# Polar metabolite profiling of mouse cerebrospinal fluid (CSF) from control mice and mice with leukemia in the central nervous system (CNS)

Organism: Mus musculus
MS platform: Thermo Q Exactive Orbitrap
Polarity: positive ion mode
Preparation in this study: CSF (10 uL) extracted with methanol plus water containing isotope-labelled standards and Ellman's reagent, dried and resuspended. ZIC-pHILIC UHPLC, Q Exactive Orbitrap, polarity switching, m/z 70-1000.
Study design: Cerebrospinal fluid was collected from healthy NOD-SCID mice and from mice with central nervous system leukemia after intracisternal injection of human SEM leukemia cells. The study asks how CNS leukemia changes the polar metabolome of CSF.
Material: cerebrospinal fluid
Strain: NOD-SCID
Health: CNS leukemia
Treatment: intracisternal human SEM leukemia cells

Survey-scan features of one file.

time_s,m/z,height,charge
691,336.139,4.6e5,-
691,362.070,3.1e5,-
691,217.045,2.0e5,-
692,172.060,1.6e6,-
692,355.097,2.7e5,-
692,330.028,2.2e5,-
694,126.128,2.3e5,-
696,411.123,1.1e6,1
696,710.219,3.5e5,-
696,374.107,3.0e5,-
697,304.161,9.6e5,-
697,358.097,4.2e5,-
697,361.087,3.9e5,-
697,367.134,3.1e5,-
697,257.029,2.8e5,-
697,275.159,2.3e5,-
699,222.097,2.8e6,-
699,190.107,2.6e6,-
699,201.087,2.6e6,-
699,215.102,2.4e6,-
699,277.102,2.3e6,-
699,187.107,2.1e6,-
699,195.076,1.9e6,-
699,219.097,1.9e6,-
699,143.081,1.9e6,-
699,248.112,1.6e6,-
699,189.086,1.3e6,-
699,178.133,1.1e6,-
699,259.128,1.1e6,-
699,230.113,9.5e5,-
699,255.097,8.9e5,-
699,159.076,8.7e5,-
699,287.123,8.5e5,-
699,127.086,8.3e5,-
699,162.112,8.1e5,-
699,205.118,7.6e5,-
699,217.081,7.3e5,-
699,261.107,7.3e5,-
699,243.097,7.0e5,-
699,274.091,6.9e5,-
